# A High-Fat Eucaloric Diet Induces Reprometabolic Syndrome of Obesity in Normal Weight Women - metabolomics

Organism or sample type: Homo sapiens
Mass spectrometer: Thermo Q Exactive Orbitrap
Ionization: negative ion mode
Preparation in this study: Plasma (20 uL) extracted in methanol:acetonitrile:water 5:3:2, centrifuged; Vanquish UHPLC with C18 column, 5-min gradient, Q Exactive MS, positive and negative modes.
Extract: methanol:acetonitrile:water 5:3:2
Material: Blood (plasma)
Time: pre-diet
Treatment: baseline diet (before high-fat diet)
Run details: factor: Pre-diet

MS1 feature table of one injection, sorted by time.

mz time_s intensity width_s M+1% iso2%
212.077 208 1.0e5 36 - -
259.095 208 8.8e4 15 - -
295.143 208 8.6e4 7 - -
346.154 208 7.9e4 9 - -
256.132 208 7.0e4 4 - -
309.122 208 1.1e5 22 - -
700.529 208 1.0e5 6 - -
294.123 208 9.7e4 3 - -
205.966 208 8.6e4 3 - -
176.065 208 8.6e4 8 - -
285.083 208 8.3e4 8 - -
162.049 208 7.7e4 3 - -
403.325 208 7.6e4 7 - -
111.038 208 7.5e4 2 - -
76.986 208 7.2e4 8 - -
280.095 209 8.7e4 3 - -
248.080 209 7.2e4 2 - -
175.081 209 7.1e4 7 - -
117.931 209 6.6e4 3 - -
657.335 209 6.0e4 3 - -
122.054 209 1.8e5 38 - -
253.085 209 1.5e5 20 - -
129.054 209 6.1e4 2 - -
108.046 210 1.5e5 11 - -
106.048 210 1.1e5 14 - -
139.014 210 7.2e4 9 - -
189.097 210 7.1e4 3 - -
96.044 210 6.6e4 6 - -
149.054 210 1.2e5 24 - -
323.138 211 7.6e4 3 - -
109.998 211 6.5e4 2 - -
612.386 211 5.3e4 2 - -
127.014 211 1.1e5 59 - -
154.025 211 7.8e4 2 - -
140.009 211 7.5e4 3 - -
198.042 212 1.7e5 3 - -
221.058 212 1.1e5 19 - -
391.305 212 7.8e4 3 - -
147.074 212 7.6e4 3 - -
79.016 212 7.3e4 2 - -
